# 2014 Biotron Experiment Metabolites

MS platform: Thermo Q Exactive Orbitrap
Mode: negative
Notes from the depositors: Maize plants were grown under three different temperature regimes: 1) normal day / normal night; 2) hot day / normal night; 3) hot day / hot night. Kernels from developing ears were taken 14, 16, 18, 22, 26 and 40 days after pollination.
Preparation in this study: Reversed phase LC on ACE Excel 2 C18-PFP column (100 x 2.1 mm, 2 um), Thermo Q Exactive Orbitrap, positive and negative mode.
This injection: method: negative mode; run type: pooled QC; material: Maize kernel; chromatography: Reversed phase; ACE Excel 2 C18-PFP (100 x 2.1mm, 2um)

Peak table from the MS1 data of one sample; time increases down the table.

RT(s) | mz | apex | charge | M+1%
868 | 267.1961 | 8.4e4 | 1 | 21
868 | 112.9725 | 6.1e4 | - | -
868 | 307.1949 | 2.9e5 | 1 | 17
868 | 142.9817 | 1.3e5 | - | -
869 | 140.9861 | 1.7e5 | - | -
870 | 91.0043 | 1.1e5 | - | -
871 | 425.2574 | 2.2e5 | 1 | 20
872 | 140.9861 | 1.7e5 | - | -
872 | 435.2513 | 3.8e4 | - | -
873 | 469.2830 | 9.4e4 | 1 | 29
874 | 513.3098 | 3.5e4 | 1 | 47
876 | 112.9723 | 7.0e4 | - | -
876 | 93.0075 | 8.4e4 | - | -
876 | 113.0177 | 4.8e4 | - | -
876 | 290.9378 | 6.9e4 | - | -
876 | 91.0126 | 4.1e4 | - | -
877 | 286.9437 | 2.2e5 | 1 | 13
877 | 313.2385 | 1.5e5 | 1 | 20
877 | 112.9986 | 2.2e5 | - | -
877 | 257.2123 | 6.3e4 | - | -
877 | 181.0714 | 9.9e4 | - | -
878 | 243.1961 | 3.6e4 | - | -
878 | 269.2115 | 1.0e5 | - | -
879 | 480.3092 | 3.8e4 | - | -
881 | 100.9607 | 7.7e4 | - | -
881 | 112.9541 | 4.7e4 | - | -
882 | 255.1965 | 3.6e4 | - | -
883 | 253.1267 | 1.7e5 | 1 | 16
883 | 151.0376 | 6.8e4 | - | -
884 | 445.2987 | 1.0e5 | 1 | 31
884 | 277.1439 | 4.7e4 | - | -
884 | 281.2118 | 3.6e4 | - | -
884 | 431.2020 | 3.6e4 | 1 | 29
885 | 363.2148 | 9.0e4 | - | -
885 | 341.2333 | 4.0e4 | - | -
885 | 448.2545 | 9.4e4 | - | -
886 | 515.2384 | 4.7e4 | 1 | 33
887 | 100.9606 | 8.1e4 | - | -
887 | 369.2200 | 5.0e4 | - | -
887 | 447.2518 | 3.2e5 | - | -
888 | 140.9861 | 1.9e5 | - | -
889 | 308.2227 | 4.8e4 | 1 | 22
890 | 351.2211 | 1.5e5 | 1 | 20
890 | 963.6278 | 1.5e5 | 1 | 57
892 | 140.9861 | 1.7e5 | - | -
892 | 112.9725 | 6.4e4 | - | -
893 | 363.2144 | 7.5e4 | 1 | 18
894 | 96.9692 | 2.3e5 | - | -
894 | 140.9861 | 1.8e5 | - | -
895 | 767.5308 | 4.9e4 | - | -
895 | 333.2194 | 7.2e4 | - | -
895 | 337.1987 | 3.5e4 | - | -
895 | 90.9936 | 3.4e4 | - | -
896 | 269.2115 | 1.7e5 | 1 | 18
897 | 814.6033 | 1.0e5 | - | -
897 | 345.1852 | 4.6e4 | 1 | 26
897 | 644.9598 | 7.5e4 | - | -
897 | 165.0407 | 4.3e4 | - | -
898 | 479.0809 | 1.2e5 | 1 | 28
898 | 239.0597 | 1.1e5 | - | -
898 | 395.2460 | 7.8e4 | 1 | 27
899 | 888.6769 | 1.0e5 | - | -
899 | 140.9861 | 1.9e5 | - | -
899 | 142.9816 | 1.5e5 | - | -
900 | 321.2104 | 3.2e5 | - | -
901 | 889.6826 | 6.4e4 | 1 | 38
902 | 322.2133 | 5.1e4 | - | -
902 | 769.5014 | 5.8e4 | - | -
902 | 815.6075 | 5.6e4 | - | -
902 | 439.2730 | 3.7e4 | - | -
903 | 140.9861 | 1.8e5 | - | -
905 | 249.1493 | 1.9e5 | 1 | 13
905 | 350.2693 | 6.1e4 | 1 | 24
905 | 112.9530 | 3.9e4 | - | -
906 | 140.9861 | 2.1e5 | - | -
906 | 142.9815 | 1.7e5 | - | -
907 | 898.5776 | 1.2e5 | - | -
907 | 568.3612 | 1.1e5 | 1 | 32
907 | 100.9606 | 9.1e4 | - | -
910 | 142.9815 | 1.7e5 | - | -
911 | 311.2225 | 5.9e4 | - | -
912 | 271.2274 | 2.8e5 | 1 | 19
912 | 339.2152 | 4.4e4 | - | -
912 | 112.9531 | 4.0e4 | - | -
913 | 140.9861 | 1.9e5 | - | -
914 | 714.5086 | 7.1e4 | - | -
915 | 363.2147 | 6.4e4 | 1 | 27
915 | 269.2115 | 3.2e5 | 1 | 17
915 | 296.2303 | 7.4e4 | 1 | 14
915 | 337.1990 | 5.9e4 | 1 | 25
916 | 389.2467 | 1.0e5 | - | -
916 | 399.2751 | 1.4e5 | 1 | 25
917 | 326.1887 | 8.4e4 | 1 | 16
917 | 100.9607 | 1.1e5 | - | -
921 | 989.6433 | 4.9e4 | - | -
922 | 142.9816 | 1.7e5 | - | -
922 | 100.9606 | 1.0e5 | - | -
923 | 831.5967 | 3.9e5 | - | -
924 | 112.9724 | 7.3e4 | - | -
924 | 90.9937 | 3.7e4 | - | -
925 | 144.9771 | 7.9e4 | - | -
926 | 746.5042 | 2.5e5 | - | -
926 | 297.2434 | 1.3e5 | 1 | 20
927 | 389.2464 | 4.1e4 | 1 | 25
927 | 140.9861 | 1.9e5 | - | -
927 | 509.0099 | 3.7e4 | 1 | 24
928 | 112.9722 | 4.6e4 | - | -
929 | 857.6755 | 5.8e4 | - | -
931 | 895.5510 | 1.2e5 | - | -
931 | 142.9815 | 1.8e5 | - | -
931 | 112.9721 | 5.7e4 | - | -
931 | 966.5644 | 4.4e4 | - | -
932 | 295.2271 | 4.1e5 | 1 | 19
932 | 100.9607 | 1.1e5 | - | -
932 | 363.2147 | 7.0e4 | - | -
933 | 142.9816 | 1.5e5 | - | -
933 | 896.5595 | 6.3e4 | - | -
933 | 112.9543 | 3.9e4 | - | -
933 | 109.0405 | 2.5e5 | - | -
933 | 107.0361 | 2.1e5 | - | -
933 | 145.0513 | 1.6e5 | - | -
933 | 112.0152 | 1.5e5 | - | -
933 | 121.0519 | 1.5e5 | - | -
933 | 128.0102 | 1.5e5 | - | -
933 | 111.0311 | 1.5e5 | - | -
933 | 148.0514 | 1.4e5 | - | -
933 | 122.0359 | 1.3e5 | - | -
933 | 134.0360 | 1.2e5 | - | -
933 | 135.0428 | 1.2e5 | - | -
933 | 120.0566 | 1.1e5 | - | -
933 | 124.0514 | 1.0e5 | - | -
933 | 175.0622 | 8.7e4 | - | -
933 | 131.0355 | 8.1e4 | - | -
933 | 110.0358 | 7.8e4 | - | -
933 | 126.0310 | 7.5e4 | - | -
933 | 171.0669 | 6.3e4 | - | -
933 | 152.0462 | 6.2e4 | - | -
933 | 202.0728 | 5.8e4 | - | -
933 | 157.0513 | 5.7e4 | - | -
933 | 140.0465 | 5.2e4 | - | -
933 | 125.0355 | 5.0e4 | - | -
933 | 159.0671 | 5.0e4 | - | -
933 | 162.0672 | 4.7e4 | - | -
933 | 123.0562 | 4.7e4 | - | -
933 | 147.0676 | 4.6e4 | - | -
933 | 138.0308 | 4.4e4 | - | -
933 | 173.0823 | 4.4e4 | - | -
933 | 166.0621 | 4.3e4 | - | -
933 | 107.0248 | 4.2e4 | - | -
933 | 136.0152 | 4.1e4 | - | -
933 | 154.0621 | 3.5e4 | - | -
933 | 120.0201 | 3.4e4 | - | -
934 | 140.9860 | 2.1e5 | - | -
934 | 356.1864 | 1.5e5 | 1 | 21
934 | 112.9724 | 4.7e4 | - | -
935 | 111.0069 | 6.6e4 | - | -
936 | 98.9553 | 1.0e5 | - | -
936 | 751.0747 | 1.2e5 | 1 | 46
937 | 277.2170 | 1.1e5 | 1 | 22
937 | 140.9861 | 2.0e5 | - | -
937 | 345.2045 | 5.2e4 | 1 | 18
937 | 694.9561 | 5.1e4 | - | -
938 | 142.9817 | 1.7e5 | - | -
938 | 387.1556 | 5.2e4 | 1 | 25
938 | 140.9861 | 2.0e5 | - | -
939 | 144.9771 | 8.7e4 | - | -
940 | 326.2697 | 3.5e4 | - | -
941 | 112.9546 | 3.9e4 | - | -
941 | 91.0126 | 3.3e4 | - | -
941 | 813.4905 | 8.3e4 | - | -
942 | 112.9722 | 5.9e4 | - | -
942 | 900.5926 | 4.2e4 | - | -
944 | 100.9607 | 1.1e5 | - | -
944 | 113.0178 | 4.3e4 | - | -
945 | 142.9817 | 1.8e5 | - | -
945 | 814.4931 | 4.3e4 | - | -
946 | 894.5478 | 2.3e5 | - | -
946 | 140.9861 | 2.0e5 | - | -
946 | 100.9607 | 1.1e5 | - | -
946 | 142.9817 | 1.8e5 | - | -
946 | 829.5766 | 1.4e5 | - | -
946 | 111.0069 | 8.0e4 | - | -
947 | 326.2334 | 4.2e4 | - | -
948 | 144.9771 | 8.8e4 | - | -
948 | 828.5736 | 3.7e5 | - | -
950 | 142.9817 | 1.8e5 | - | -
950 | 239.0596 | 1.2e5 | - | -
950 | 140.9861 | 2.1e5 | - | -
950 | 92.0065 | 1.6e5 | - | -
950 | 144.9771 | 8.0e4 | - | -
950 | 313.0782 | 5.7e4 | 1 | 21
951 | 91.0126 | 3.3e4 | - | -
953 | 144.9771 | 8.3e4 | - | -
954 | 140.9861 | 2.2e5 | - | -
954 | 111.0069 | 8.0e4 | - | -
954 | 89.0240 | 2.1e5 | - | -
954 | 142.9817 | 1.8e5 | - | -
954 | 112.9533 | 4.3e4 | - | -
956 | 142.9817 | 1.8e5 | - | -
956 | 392.3168 | 3.4e4 | - | -
